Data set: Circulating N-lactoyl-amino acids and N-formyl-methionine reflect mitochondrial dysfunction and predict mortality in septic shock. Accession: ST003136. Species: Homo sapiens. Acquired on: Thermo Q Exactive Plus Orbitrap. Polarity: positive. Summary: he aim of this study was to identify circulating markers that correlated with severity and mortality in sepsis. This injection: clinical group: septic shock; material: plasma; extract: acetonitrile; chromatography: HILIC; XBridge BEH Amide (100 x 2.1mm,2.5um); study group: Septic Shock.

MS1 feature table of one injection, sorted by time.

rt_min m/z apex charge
4.81 101.071 8.4e4 -
4.81 128.045 8.1e4 -
4.81 98.071 8.0e4 -
4.83 191.103 1.5e6 -
4.83 573.204 1.2e6 -
4.83 699.162 8.9e5 1
4.83 160.108 7.5e5 -
4.83 276.181 7.5e5 -
4.83 122.081 6.9e5 -
4.83 157.061 5.1e5 -
4.83 404.617 4.9e5 -
4.83 73.028 4.0e5 -
4.83 174.087 3.5e5 -
4.83 125.071 3.3e5 -
4.83 103.087 3.2e5 -
4.83 157.097 3.1e5 -
4.83 471.197 2.7e5 -
4.83 111.055 1.8e5 -
4.83 273.144 1.5e5 -
4.83 90.091 1.5e5 -
4.83 134.060 1.5e5 -
4.83 180.087 1.4e5 -
4.83 441.162 1.4e5 -
4.83 477.153 1.2e5 -
4.83 120.011 1.1e5 -
4.83 275.124 1.0e5 -
4.83 94.065 1.0e5 -
4.83 217.155 7.8e4 -
4.85 175.071 1.6e6 -
4.85 655.198 1.4e6 1
4.85 201.984 1.4e6 -
4.85 119.016 1.3e6 -
4.85 463.138 1.2e6 1
4.85 289.139 1.0e6 1
4.85 388.135 9.1e5 1
4.85 372.140 7.5e5 -
4.85 518.198 5.5e5 -
4.85 118.083 5.0e5 -
4.85 303.192 4.2e5 -
4.85 136.043 3.7e5 -
